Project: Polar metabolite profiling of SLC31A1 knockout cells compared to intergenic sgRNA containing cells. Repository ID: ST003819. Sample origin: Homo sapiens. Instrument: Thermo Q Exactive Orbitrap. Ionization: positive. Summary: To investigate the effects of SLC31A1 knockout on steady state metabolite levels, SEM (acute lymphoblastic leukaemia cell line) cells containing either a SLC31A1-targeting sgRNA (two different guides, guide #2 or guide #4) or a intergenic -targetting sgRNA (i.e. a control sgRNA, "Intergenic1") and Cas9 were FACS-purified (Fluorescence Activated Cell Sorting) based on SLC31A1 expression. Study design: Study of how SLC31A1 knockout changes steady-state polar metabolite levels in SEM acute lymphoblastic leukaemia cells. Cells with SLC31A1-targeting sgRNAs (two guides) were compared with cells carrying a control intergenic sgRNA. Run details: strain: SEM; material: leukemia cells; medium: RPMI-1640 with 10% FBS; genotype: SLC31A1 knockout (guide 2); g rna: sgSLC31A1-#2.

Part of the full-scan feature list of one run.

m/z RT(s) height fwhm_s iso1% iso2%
257.149 443 2.4e5 85 - -
138.055 443 2.3e5 6 - -
778.513 443 2.1e5 15 57 -
112.087 443 2.0e5 20 - -
74.072 443 2.0e5 13 - -
165.113 443 1.9e5 54 - -
251.046 443 1.1e5 79 - -
428.238 443 1.1e5 15 - -
354.202 444 4.6e5 15 - -
498.280 444 2.1e5 15 - -
324.092 444 1.9e5 14 - -
456.916 444 1.6e5 13 - -
136.022 444 1.5e5 13 - -
333.172 444 1.3e5 15 - -
207.626 444 1.0e5 10 - -
157.134 444 1.0e5 24 - -
176.092 445 7.6e5 13 - -
203.139 445 2.1e5 10 - -
160.034 445 1.9e5 12 - -
219.174 445 1.2e5 29 - -
71.062 445 1.1e5 14 - -
116.105 446 1.0e6 12 - -
179.081 446 3.5e5 12 - -
122.090 446 2.7e5 9 - -
166.050 446 1.9e5 24 - -
163.075 446 1.5e5 63 - -
171.117 446 1.3e5 9 - -
71.073 446 9.5e4 12 - -
241.154 447 9.5e5 18 23 -
130.159 447 5.3e5 144 - -
158.092 447 2.7e5 13 - -
310.175 447 1.6e5 16 - -
116.100 447 1.4e5 12 - -
101.107 447 1.2e5 82 - -
169.134 447 1.2e5 149 - -
208.060 447 1.1e5 13 - -
150.027 447 1.0e5 13 - -
378.996 448 9.7e4 13 - -
329.047 450 1.9e5 17 - -
381.136 451 2.3e5 14 - -
